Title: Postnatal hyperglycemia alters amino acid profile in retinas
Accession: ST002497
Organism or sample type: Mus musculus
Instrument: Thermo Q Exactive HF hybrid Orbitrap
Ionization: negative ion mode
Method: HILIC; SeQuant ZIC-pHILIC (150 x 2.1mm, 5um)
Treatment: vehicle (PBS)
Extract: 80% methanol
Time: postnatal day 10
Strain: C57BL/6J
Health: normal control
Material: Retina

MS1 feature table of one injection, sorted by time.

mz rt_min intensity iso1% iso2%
117.9275 17.33 2.5e4 - -
236.9208 17.33 2.2e4 - -
260.8919 17.33 1.9e4 - -
194.9050 17.35 1.5e5 - -
238.9003 17.35 1.7e4 - -
152.9260 17.38 1.8e4 - -
158.9430 17.40 1.1e5 - -
224.9152 17.40 8.2e4 - -
196.9280 17.40 2.5e4 - -
94.9959 17.42 2.9e4 - -
180.9510 17.42 2.3e4 - -
216.9182 17.42 1.9e4 - -
313.9306 17.45 2.9e4 17 -
94.9624 17.47 2.7e4 - -
118.9408 17.56 7.1e4 - -
305.0475 17.61 2.4e4 - -
93.0177 17.63 4.3e4 - -
171.0741 17.63 3.2e4 - -
285.1541 17.63 1.8e4 - -
154.9462 17.68 8.2e4 - -
215.0642 17.68 2.1e4 - -
194.9389 17.72 2.4e4 - -
264.9080 17.77 3.9e4 - -
94.9962 17.86 2.8e4 - -
106.0398 17.88 1.4e5 4 -
107.0351 17.88 4.6e4 - -
93.0177 17.88 3.7e4 - -
196.9280 17.88 2.4e4 - -
74.9926 17.98 1.9e4 - -
194.9389 18.02 2.4e4 - -
136.9610 18.05 2.7e4 - -
94.9629 18.05 2.7e4 - -
154.9462 18.07 8.6e4 - -
449.1048 18.10 5.0e4 17 -
159.1128 18.14 4.4e4 - -
94.9625 18.14 2.8e4 - -
98.9656 18.17 2.0e4 - -
258.8907 18.17 1.9e4 - -
93.0177 18.19 3.9e4 - -
194.9389 18.24 2.5e4 - -
153.0658 18.31 8.4e4 - -
93.0177 18.31 4.3e4 - -
306.1667 18.33 5.6e4 15 -
244.1661 18.35 2.3e4 19 -
272.9214 18.40 1.9e4 - -
262.9071 18.42 4.6e4 - -
94.9630 18.47 2.7e4 - -
194.9389 18.47 2.5e4 - -
280.8730 18.47 1.7e4 - -
134.9719 18.49 3.1e4 - -
323.1456 18.51 5.0e4 16 -
158.9335 18.51 4.3e4 - -
93.0177 18.51 3.8e4 - -
224.9057 18.51 2.8e4 - -
94.9957 18.51 2.6e4 - -
196.9280 18.51 2.1e4 - -
196.9347 18.51 1.9e4 - -
328.8790 18.56 2.9e4 - -
112.9361 18.60 6.4e4 - -
192.9187 18.65 2.6e4 - -
222.9142 18.70 7.0e4 - -
334.8959 18.70 3.4e4 - -
294.9032 18.72 4.9e4 - -
180.9571 18.72 1.8e4 - -
156.9420 18.74 1.2e5 - -
194.9389 18.74 2.6e4 - -
91.0386 18.74 1.9e4 - -
400.8678 18.74 1.9e4 - -
268.9240 18.76 2.3e4 - -
228.9312 18.79 1.5e5 3 -
106.0398 18.79 1.2e5 4 -
93.0177 18.79 4.3e4 - -
107.0351 18.79 2.8e4 - -
92.0242 18.81 3.0e4 - -
194.9389 18.83 2.1e4 - -
93.0177 18.93 4.2e4 - -
94.9965 18.93 2.5e4 - -
98.9656 18.95 1.9e4 - -
397.0190 19.00 1.9e4 - -
351.0096 19.00 1.7e4 - -
106.0398 19.02 9.3e4 - -
357.0266 19.05 5.1e4 - -
285.0377 19.05 2.9e4 - -
327.0311 19.05 2.4e4 - -
230.0751 19.07 4.4e4 - -
287.0386 19.07 4.2e4 - -
237.1239 19.09 5.8e4 13 -
93.0177 19.09 4.9e4 - -
147.0287 19.09 3.2e4 - -
92.0242 19.09 3.0e4 - -
265.0566 19.11 9.0e4 - -
145.1284 19.11 4.7e4 - -
94.9959 19.11 2.9e4 - -
91.0387 19.11 2.1e4 - -
291.0547 19.16 8.5e4 11 -
154.0610 19.16 3.9e4 - -
241.0855 19.16 3.0e4 - -
146.0941 19.16 2.9e4 - -
265.0473 19.16 2.7e4 - -
313.1854 19.18 1.3e5 - -
